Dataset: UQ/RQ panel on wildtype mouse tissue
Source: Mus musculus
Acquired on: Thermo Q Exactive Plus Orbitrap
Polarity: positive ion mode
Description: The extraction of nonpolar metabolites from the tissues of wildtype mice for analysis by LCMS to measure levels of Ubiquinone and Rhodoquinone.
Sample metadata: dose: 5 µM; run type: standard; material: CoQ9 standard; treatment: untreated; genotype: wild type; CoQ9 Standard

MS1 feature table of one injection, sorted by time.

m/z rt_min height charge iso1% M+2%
944.722 8.67 1.1e4 - - -
887.689 8.68 2.1e4 - - -
925.694 8.68 2.4e4 - - -
857.668 8.68 2.0e4 - - -
916.697 8.68 2.0e4 - - -
863.652 8.68 1.9e4 1 54 -
899.726 8.68 1.8e4 - - -
799.586 8.68 1.7e4 - - -
926.709 8.68 1.7e4 - - -
928.705 8.68 1.4e4 - - -
963.725 8.68 1.2e4 - - -
614.480 8.68 1.1e4 - - -
809.568 8.68 1.1e4 - - -
769.595 8.68 1.1e4 - - -
856.671 8.68 1.0e4 - - -
914.729 8.68 2.8e4 - - -
870.725 8.68 2.8e4 - - -
924.772 8.68 2.1e4 - - -
703.402 8.68 1.9e4 - - -
863.638 8.68 1.8e4 1 56 -
811.581 8.68 1.7e4 - - -
943.721 8.68 1.6e4 - - -
903.648 8.68 1.5e4 - - -
835.588 8.68 1.5e4 - - -
953.726 8.68 1.5e4 - - -
947.700 8.68 1.4e4 - - -
704.519 8.68 1.2e4 - - -
793.571 8.68 1.2e4 - - -
762.561 8.68 1.1e4 - - -
961.720 8.68 1.1e4 - - -
792.594 8.68 1.1e4 - - -
766.528 8.68 2.0e4 - - -
932.685 8.68 2.0e4 - - -
703.414 8.68 1.9e4 - - -
687.443 8.68 1.6e4 - - -
775.575 8.68 1.6e4 - - -
675.488 8.68 1.2e4 - - -
802.599 8.68 1.1e4 - - -
614.491 8.69 1.5e4 - - -
660.502 8.69 1.4e4 - - -
629.494 8.69 1.3e4 - - -
945.714 8.69 1.3e4 - - -
735.527 8.69 1.1e4 - - -
669.623 8.69 1.5e4 - - -
716.552 8.69 1.4e4 - - -
633.450 8.69 1.4e4 - - -
657.507 8.69 1.3e4 - - -
932.698 8.69 1.3e4 - - -
753.519 8.69 1.2e4 - - -
843.704 8.69 1.1e4 - - -
811.571 8.69 1.5e4 - - -
659.516 8.69 1.2e4 - - -
785.576 8.69 1.5e4 1 64 -
730.561 8.70 1.2e4 - - -
733.542 8.70 1.0e4 - - -
887.687 8.71 1.8e4 - - -
899.739 8.71 1.3e4 - - -
793.577 8.71 1.2e4 - - -
926.730 8.71 1.2e4 - - -
633.461 8.71 1.1e4 - - -
661.496 8.71 1.3e4 - - -
693.474 8.71 1.7e4 - - -
729.419 8.71 1.4e4 - - -
629.491 8.71 1.3e4 - - -
951.691 8.72 1.7e4 - - -
941.721 8.72 2.0e4 - - -
890.673 8.72 1.5e4 - - -
702.534 8.72 1.3e4 - - -
670.418 8.72 1.1e4 - - -
673.496 8.72 1.1e4 - - -
841.696 8.72 1.2e4 - - -
797.550 8.72 1.1e4 - - -
949.697 8.72 1.9e4 - - -
953.727 8.72 1.4e4 1 70 -
811.582 8.72 1.3e4 - - -
963.716 8.72 1.1e4 - - -
871.737 8.73 2.2e4 - - -
688.531 8.73 1.9e4 - - -
774.583 8.73 1.4e4 - - -
707.484 8.73 1.1e4 - - -
929.676 8.73 1.8e4 - - -
783.594 8.73 1.1e4 - - -
927.693 8.73 2.0e4 - - -
940.740 8.73 1.9e4 - - -
801.599 8.73 1.9e4 - - -
855.650 8.73 1.9e4 - - -
729.407 8.73 1.8e4 - - -
785.577 8.73 1.6e4 - - -
928.713 8.73 1.5e4 - - -
950.695 8.73 1.5e4 - - -
845.613 8.73 1.4e4 - - -
632.645 8.73 1.4e4 - - -
953.713 8.73 1.3e4 - - -
751.521 8.73 1.3e4 - - -
948.697 8.73 1.2e4 - - -
952.714 8.73 1.2e4 - - -
771.615 8.73 1.2e4 - - -
699.404 8.73 1.1e4 - - -
942.720 8.73 1.1e4 - - -
829.624 8.73 1.0e4 - - -
967.714 8.74 1.3e4 - - -
864.653 8.74 1.1e4 - - -
757.588 8.74 1.1e4 - - -
924.762 8.74 2.5e4 - - -
887.701 8.74 2.3e4 - - -
677.481 8.74 2.0e4 - - -
703.404 8.74 1.6e4 - - -
687.437 8.74 1.3e4 - - -
815.620 8.74 1.0e4 - - -
961.713 8.74 1.0e4 - - -
683.432 8.74 2.2e4 1 39 -
723.507 8.74 1.9e4 - - -
629.493 8.74 1.3e4 - - -
887.691 8.75 2.4e4 - - -
639.415 8.75 1.9e4 - - -
619.437 8.75 1.8e4 - - -
926.711 8.75 1.5e4 - - -
880.623 8.75 1.4e4 - - -
648.473 8.75 1.4e4 - - -
819.597 8.75 1.3e4 - - -
691.496 8.75 1.1e4 - - -
666.459 8.75 1.1e4 - - -
758.569 8.75 1.1e4 - - -
802.595 8.75 1.2e4 - - -
809.589 8.75 1.1e4 - - -
672.533 8.75 2.2e4 - - -
660.493 8.76 1.4e4 - - -
730.560 8.76 1.2e4 - - -
840.665 8.76 1.1e4 - - -
930.685 8.76 1.1e4 - - -
955.716 8.76 1.1e4 - - -
945.725 8.76 1.2e4 - - -
621.435 8.76 2.6e4 - - -
925.706 8.76 2.5e4 - - -
941.731 8.76 2.0e4 - - -
857.663 8.76 1.9e4 1 74 -
671.467 8.76 1.4e4 - - -
853.606 8.76 1.3e4 - - -
843.695 8.76 1.2e4 - - -
648.464 8.76 1.1e4 - - -
951.700 8.76 2.0e4 - - -
799.577 8.76 1.6e4 - - -
645.495 8.76 1.2e4 - - -
810.569 8.76 1.1e4 - - -
777.576 8.76 1.1e4 - - -
729.423 8.77 1.6e4 1 38 -
655.383 8.78 1.1e4 - - -
927.705 8.78 2.2e4 - - -
940.747 8.78 2.2e4 - - -
949.690 8.78 1.9e4 - - -
813.609 8.78 1.7e4 - - -
839.668 8.78 1.5e4 - - -
953.727 8.78 1.3e4 - - -
827.606 8.78 1.3e4 - - -
628.605 8.78 1.2e4 - - -
959.713 8.78 1.0e4 - - -
614.491 8.78 1.4e4 - - -
835.592 8.78 1.3e4 1 77 -
853.629 8.78 1.1e4 - - -
886.705 8.79 3.0e4 - - -
925.696 8.79 2.6e4 - - -
906.669 8.79 2.2e4 - - -
950.690 8.79 1.6e4 - - -
703.403 8.79 1.4e4 - - -
952.712 8.79 1.4e4 - - -
650.447 8.79 1.2e4 - - -
859.669 8.79 1.2e4 - - -
963.715 8.79 1.1e4 - - -
845.621 8.79 1.1e4 1 53 -
833.439 8.79 1.0e4 - - -
945.705 8.79 1.0e4 - - -
750.526 8.80 1.4e4 - - -
640.596 8.80 1.3e4 - - -
737.548 8.80 1.9e4 - - -
773.570 8.80 1.3e4 - - -
901.683 8.80 1.2e4 - - -
783.569 8.80 1.1e4 - - -
803.588 8.80 1.1e4 - - -
707.484 8.80 1.1e4 - - -
647.472 8.80 2.1e4 - - -
633.453 8.80 1.4e4 - - -
735.522 8.80 1.1e4 - - -
851.611 8.80 1.0e4 - - -
679.481 8.81 2.3e4 - - -
640.589 8.81 1.5e4 - - -
788.602 8.81 1.5e4 - - -
811.579 8.81 1.3e4 - - -
617.468 8.81 1.0e4 - - -
880.641 8.81 1.3e4 - - -
774.576 8.81 1.1e4 - - -
926.715 8.81 1.2e4 - - -
759.565 8.81 1.2e4 - - -
788.604 8.82 1.3e4 - - -
810.568 8.82 1.1e4 - - -
630.478 8.82 1.1e4 - - -
659.516 8.82 1.0e4 - - -
827.612 8.82 1.1e4 - - -
927.701 8.82 1.9e4 - - -
729.411 8.82 1.9e4 1 36 -
801.605 8.82 1.7e4 - - -
813.611 8.82 1.4e4 - - -
648.468 8.82 1.2e4 - - -
837.610 8.82 1.1e4 - - -
914.726 8.83 2.6e4 - - -
886.705 8.83 2.4e4 - - -
879.627 8.83 2.4e4 1 70 -
871.735 8.83 2.4e4 - - -
887.695 8.83 2.2e4 - - -
951.702 8.83 2.0e4 - - -
642.514 8.83 1.8e4 - - -
929.681 8.83 1.8e4 1 53 -
841.691 8.83 1.7e4 - - -
787.587 8.83 1.6e4 - - -
799.589 8.83 1.5e4 - - -
890.661 8.83 1.5e4 - - -
928.718 8.83 1.4e4 - - -
855.634 8.83 1.4e4 - - -
953.722 8.83 1.4e4 1 71 73
837.590 8.83 1.3e4 - - -
819.595 8.83 1.3e4 - - -
856.659 8.83 1.3e4 - - -
622.429 8.83 1.2e4 - - -
691.491 8.83 1.1e4 - - -
703.404 8.83 2.1e4 - - -
906.673 8.83 2.1e4 - - -
632.638 8.83 1.6e4 - - -
797.549 8.83 1.0e4 - - -
693.481 8.83 1.1e4 - - -
793.584 8.83 1.1e4 - - -
614.482 8.83 1.3e4 - - -
802.608 8.84 1.1e4 - - -
863.658 8.84 1.3e4 - - -
797.565 8.84 1.1e4 - - -
737.544 8.85 2.2e4 - - -
614.490 8.85 1.7e4 - - -
785.576 8.85 1.7e4 - - -
880.647 8.85 1.4e4 - - -
721.501 8.85 1.3e4 - - -
660.495 8.85 1.3e4 - - -
606.428 8.85 1.1e4 - - -
610.596 8.85 1.7e4 - - -
813.606 8.85 1.3e4 - - -
751.527 8.85 1.3e4 - - -
811.578 8.85 1.1e4 - - -
932.684 8.85 1.6e4 - - -
793.587 8.85 1.2e4 - - -
705.512 8.85 1.1e4 - - -
837.594 8.85 1.1e4 - - -
619.438 8.85 1.5e4 - - -
793.580 8.85 1.1e4 - - -
729.422 8.85 1.1e4 - - -
951.690 8.86 1.9e4 - - -
916.697 8.86 1.6e4 - - -
677.476 8.86 1.6e4 - - -
899.723 8.86 1.6e4 - - -
903.663 8.86 1.5e4 - - -
788.593 8.86 1.4e4 - - -
861.628 8.86 1.2e4 - - -
671.469 8.86 1.2e4 - - -
840.665 8.86 1.2e4 - - -
759.577 8.86 1.0e4 - - -
890.670 8.86 1.6e4 - - -
953.731 8.86 1.2e4 - - -
863.644 8.86 1.4e4 - - -
839.647 8.86 1.4e4 - - -
803.599 8.86 1.2e4 - - -
639.410 8.87 1.7e4 - - -
677.484 8.87 1.4e4 - - -
924.769 8.88 1.9e4 - - -
688.528 8.88 1.6e4 - - -
687.439 8.88 1.5e4 - - -
801.594 8.88 1.4e4 - - -
671.459 8.88 1.3e4 - - -
757.469 8.88 1.2e4 - - -
967.699 8.88 1.1e4 - - -
841.698 8.88 1.8e4 - - -
670.425 8.88 1.3e4 - - -
640.593 8.89 1.5e4 - - -
648.473 8.89 1.2e4 - - -
635.461 8.89 2.0e4 - - -
777.575 8.89 1.1e4 - - -
940.741 8.89 1.6e4 - - -
673.509 8.89 1.1e4 - - -
943.718 8.89 1.4e4 - - -
945.714 8.90 1.4e4 - - -
837.589 8.90 1.3e4 - - -
773.572 8.90 1.1e4 - - -
880.646 8.90 1.1e4 - - -
902.730 8.90 1.1e4 - - -
710.512 8.90 1.3e4 - - -
811.576 8.90 1.6e4 - - -
799.586 8.90 1.4e4 - - -
842.689 8.90 1.1e4 - - -
639.415 8.90 2.1e4 - - -
792.595 8.90 1.1e4 - - -
866.686 8.91 1.8e4 - - -
661.499 8.91 1.3e4 - - -
886.701 8.91 2.0e4 - - -
863.646 8.91 1.4e4 - - -
810.559 8.91 1.4e4 - - -
840.670 8.91 1.2e4 - - -
730.564 8.91 1.2e4 - - -
941.723 8.91 1.6e4 - - -
929.689 8.92 1.4e4 - - -
617.470 8.92 1.2e4 - - -
789.602 8.92 1.1e4 - - -
796.546 8.92 1.1e4 - - -
675.501 8.92 1.1e4 - - -
610.612 8.92 1.7e4 - - -
811.568 8.92 1.7e4 - - -
614.483 8.92 1.6e4 - - -
730.560 8.92 1.1e4 - - -
606.429 8.92 1.1e4 - - -
925.692 8.93 2.4e4 - - -
928.707 8.93 1.4e4 - - -
926.712 8.93 1.4e4 - - -
821.609 8.93 1.2e4 - - -
861.628 8.93 1.1e4 - - -
967.696 8.93 1.1e4 - - -
856.667 8.93 1.1e4 - - -
855.645 8.93 1.5e4 - - -
788.605 8.93 1.4e4 - - -
751.528 8.93 1.1e4 - - -
691.492 8.93 1.1e4 - - -
666.641 8.93 1.6e4 - - -
750.529 8.94 1.4e4 - - -
673.506 8.94 1.1e4 - - -
703.416 8.94 1.8e4 - - -
951.698 8.94 1.7e4 - - -
890.680 8.94 1.2e4 - - -
941.732 8.94 1.8e4 1 58 -
841.697 8.94 1.4e4 - - -
728.472 8.94 1.0e4 - - -
871.738 8.94 1.9e4 - - -
929.682 8.94 1.7e4 - - -
813.607 8.94 1.6e4 - - -
658.508 8.94 1.4e4 - - -
953.715 8.94 1.1e4 - - -
819.593 8.94 1.1e4 - - -
927.701 8.95 1.9e4 - - -
926.692 8.95 1.6e4 - - -
799.578 8.95 1.4e4 - - -
928.718 8.95 1.3e4 - - -
732.555 8.95 1.3e4 - - -
793.580 8.95 1.3e4 - - -
650.445 8.95 1.1e4 - - -
833.605 8.95 1.0e4 - - -
780.560 8.95 1.0e4 - - -
705.508 8.95 1.0e4 - - -
809.582 8.95 1.1e4 - - -
855.653 8.95 1.1e4 - - -
924.772 8.96 1.8e4 - - -
729.421 8.96 1.1e4 - - -
945.713 8.96 1.3e4 - - -
819.599 8.96 1.2e4 - - -
837.591 8.96 1.2e4 - - -
839.668 8.96 1.2e4 - - -
633.454 8.96 1.5e4 - - -
799.587 8.97 1.6e4 - - -
903.658 8.97 1.4e4 - - -
675.498 8.97 1.3e4 - - -
767.539 8.97 1.3e4 - - -
900.691 8.97 1.0e4 - - -
751.527 8.97 1.3e4 - - -
697.653 8.97 1.2e4 - - -
902.704 8.97 1.1e4 - - -
788.600 8.97 1.4e4 - - -
863.652 8.98 1.8e4 1 56 -
707.485 8.98 1.3e4 - - -
673.508 8.98 1.2e4 1 68 -
930.676 8.98 1.2e4 - - -
773.570 8.98 1.3e4 - - -
947.692 8.98 1.7e4 - - -
926.699 8.98 1.5e4 - - -
950.695 8.98 1.2e4 - - -
730.564 8.99 1.4e4 - - -
659.518 8.99 1.0e4 - - -
944.729 8.99 1.0e4 - - -
925.696 8.99 2.4e4 - - -
924.760 8.99 2.1e4 - - -
927.704 8.99 2.0e4 - - -
949.689 8.99 1.8e4 - - -
630.620 8.99 1.7e4 - - -
799.573 8.99 1.6e4 - - -
619.444 8.99 1.6e4 - - -
953.722 8.99 1.4e4 1 57 -
774.581 8.99 1.2e4 - - -
859.682 8.99 1.1e4 - - -
857.673 8.99 1.6e4 - - -
660.493 8.99 1.3e4 - - -
729.423 8.99 1.3e4 - - -
757.588 8.99 1.1e4 - - -
750.526 9.00 1.5e4 - - -
629.488 9.00 1.6e4 - - -
811.562 9.00 1.6e4 - - -
827.607 9.00 1.3e4 - - -
721.500 9.00 1.3e4 - - -
965.717 9.00 1.2e4 - - -
771.611 9.00 1.1e4 - - -
879.625 9.01 2.4e4 - - -
